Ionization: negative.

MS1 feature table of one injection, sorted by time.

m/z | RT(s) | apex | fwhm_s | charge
482.795 | 1079 | 2.7e1 | 6 | -
738.590 | 1079 | 2.3e1 | 2 | -
740.575 | 1079 | 2.2e1 | 5 | -
388.797 | 1079 | 1.6e1 | 4 | -
761.634 | 1079 | 4.5e1 | 5 | -
652.643 | 1079 | 3.5e1 | 8 | -
538.729 | 1079 | 3.3e1 | 7 | -
422.789 | 1079 | 3.1e1 | 3 | -
162.935 | 1079 | 2.7e1 | 11 | -
188.938 | 1079 | 2.6e1 | 10 | -
636.661 | 1079 | 2.3e1 | 4 | -
868.495 | 1079 | 2.2e1 | 5 | -
144.947 | 1079 | 2.2e1 | 7 | -
658.644 | 1080 | 6.3e1 | 6 | -
703.638 | 1080 | 5.0e1 | 11 | -
761.603 | 1080 | 4.6e1 | 4 | -
726.577 | 1080 | 3.8e1 | 3 | -
626.658 | 1080 | 3.7e1 | 5 | -
533.716 | 1080 | 2.9e1 | 6 | -
523.713 | 1080 | 4.3e1 | 10 | -
497.721 | 1080 | 3.2e1 | 4 | -
278.851 | 1080 | 2.2e1 | 5 | -
416.801 | 1080 | 1.7e1 | 6 | -
336.797 | 1081 | 3.9e1 | 6 | -
318.804 | 1081 | 2.0e1 | 3 | -
558.715 | 1081 | 2.0e1 | 4 | -
103.952 | 1081 | 1.9e1 | 6 | -
892.493 | 1081 | 1.7e1 | 5 | -
456.760 | 1081 | 1.7e1 | 7 | -
171.878 | 1081 | 1.6e1 | 7 | -
554.715 | 1081 | 6.0e1 | 13 | -
640.652 | 1081 | 2.3e1 | 5 | -
264.869 | 1081 | 2.3e1 | 4 | -
455.788 | 1082 | 2.5e1 | 8 | -
560.698 | 1082 | 2.4e1 | 3 | -
755.559 | 1082 | 3.1e1 | 3 | -
378.787 | 1082 | 2.9e1 | 6 | -
526.719 | 1082 | 2.0e1 | 3 | -
216.876 | 1082 | 1.9e1 | 3 | -
326.836 | 1082 | 1.7e1 | 3 | -
